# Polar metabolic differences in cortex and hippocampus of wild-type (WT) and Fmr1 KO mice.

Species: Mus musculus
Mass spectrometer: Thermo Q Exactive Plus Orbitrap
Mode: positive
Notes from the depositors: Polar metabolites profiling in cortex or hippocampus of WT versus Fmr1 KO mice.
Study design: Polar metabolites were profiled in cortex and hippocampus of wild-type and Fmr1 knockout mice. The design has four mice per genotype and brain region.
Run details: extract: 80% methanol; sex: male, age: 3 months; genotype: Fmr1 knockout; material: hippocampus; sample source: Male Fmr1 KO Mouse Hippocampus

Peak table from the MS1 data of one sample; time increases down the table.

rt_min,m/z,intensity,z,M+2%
0.68,164.093,2.9e4,-,-
0.68,177.055,2.6e4,-,-
0.71,186.124,4.1e4,-,-
0.71,174.149,3.2e4,-,-
0.71,164.115,2.6e4,-,-
0.73,163.087,2.7e4,-,-
0.76,138.103,3.6e4,-,-
0.76,270.242,3.0e4,-,-
0.76,240.170,2.4e4,-,-
0.78,382.041,8.5e4,-,-
0.78,97.040,2.9e4,-,-
0.78,226.216,2.9e4,-,-
0.78,92.058,2.3e4,-,-
0.80,119.086,5.2e5,-,-
0.80,382.876,2.1e4,-,-
0.83,179.107,2.8e4,-,-
0.83,164.071,2.3e4,-,-
0.85,181.122,3.3e4,-,-
0.85,75.056,3.1e4,-,-
0.85,195.113,3.1e4,-,-
0.85,120.066,2.9e4,-,-
0.85,153.066,2.5e4,-,-
0.85,141.066,2.3e4,-,-
0.88,151.061,3.8e4,-,-
0.90,550.628,3.9e4,-,-
0.90,155.070,2.4e4,-,-
0.93,118.123,1.1e5,-,-
0.93,143.064,4.1e4,-,-
0.93,196.080,4.0e4,-,-
0.93,165.048,3.2e4,-,-
0.93,173.156,2.9e4,-,-
0.93,203.107,2.7e4,-,-
0.93,119.049,2.7e4,-,-
0.93,146.154,2.6e4,-,-
0.93,137.082,2.5e4,-,-
0.95,73.077,1.7e5,-,-
0.95,158.083,8.2e4,-,-
0.95,214.216,3.0e4,-,-
0.95,226.216,2.8e4,-,-
0.95,383.330,2.7e4,-,-
